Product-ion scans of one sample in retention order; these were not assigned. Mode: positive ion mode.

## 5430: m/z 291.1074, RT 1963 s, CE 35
126.991 307; 169.009 216; 205.100 127
229.241 174; 231.018 714; 245.124 353
255.181 125; 259.008 151; 273.230 1000
281.982 146

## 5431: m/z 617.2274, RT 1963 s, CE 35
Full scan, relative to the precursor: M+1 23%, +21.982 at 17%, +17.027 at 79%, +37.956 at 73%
440.536 310; 455.186 500; 573.202 377
581.383 717; 584.195 358; 591.591 478
594.873 483; 598.787 1000; 599.536 590
602.879 751

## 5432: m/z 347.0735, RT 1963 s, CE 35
133.067 155; 185.066 184; 215.161 238
230.950 184; 301.265 138; 303.176 539
311.270 313; 317.188 170; 328.162 194
329.249 1000

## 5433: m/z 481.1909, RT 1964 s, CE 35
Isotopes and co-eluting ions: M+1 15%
318.707 191; 333.173 215; 347.324 122
359.138 137; 377.159 131; 400.012 118
437.278 171; 444.512 140; 463.176 1000
472.544 153

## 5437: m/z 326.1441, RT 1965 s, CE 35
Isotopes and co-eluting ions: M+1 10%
230.924 197; 248.989 104; 269.181 57
273.015 150; 290.862 1000

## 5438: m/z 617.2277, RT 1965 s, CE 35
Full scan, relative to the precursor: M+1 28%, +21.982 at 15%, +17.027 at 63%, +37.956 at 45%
454.735 467; 480.490 276; 557.292 291
561.237 241; 573.180 262; 581.517 308
598.637 304; 599.428 1000; 602.333 427
608.909 857

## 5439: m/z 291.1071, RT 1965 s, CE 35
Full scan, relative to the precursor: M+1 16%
126.033 188; 127.009 310; 167.826 175
169.035 205; 204.018 191; 230.960 510
244.960 177; 263.056 159; 272.127 466
273.141 1000

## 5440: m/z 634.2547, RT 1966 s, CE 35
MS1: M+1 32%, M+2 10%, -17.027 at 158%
368.122 180; 501.327 195; 514.678 1000
542.416 271; 555.829 195; 572.264 182
583.631 177; 615.394 344; 616.384 206
625.108 247

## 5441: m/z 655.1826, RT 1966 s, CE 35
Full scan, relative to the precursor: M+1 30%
337.751 45; 345.137 53; 363.007 168
486.704 45; 493.281 166; 522.440 41
525.214 170; 567.193 1000; 611.219 53
637.318 122

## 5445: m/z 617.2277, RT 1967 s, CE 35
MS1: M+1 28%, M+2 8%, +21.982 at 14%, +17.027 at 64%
397.164 183; 455.467 163; 469.372 185
485.133 232; 533.189 183; 550.438 286
555.256 177; 560.286 239; 599.280 1000
605.170 213

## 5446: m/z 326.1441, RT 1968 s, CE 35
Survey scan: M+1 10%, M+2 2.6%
231.095 156; 248.917 135; 273.032 163
290.896 1000

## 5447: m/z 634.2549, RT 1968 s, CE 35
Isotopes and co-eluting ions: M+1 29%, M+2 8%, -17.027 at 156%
331.320 225; 385.934 229; 501.110 316
502.513 476; 524.635 226; 572.484 245
591.154 307; 615.335 1000; 616.162 482
619.348 267

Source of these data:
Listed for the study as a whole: Petroselinum crispum, blank sample
MS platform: LTQ-FT (Thermo Fisher Scientific)
This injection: cultivar: Paramount; organism: Petroselinum crispum; tissue: shoot; treatment: cultivation shelf grown, 15N labeled
Dataset: LC-MS analysis of parsley
Repository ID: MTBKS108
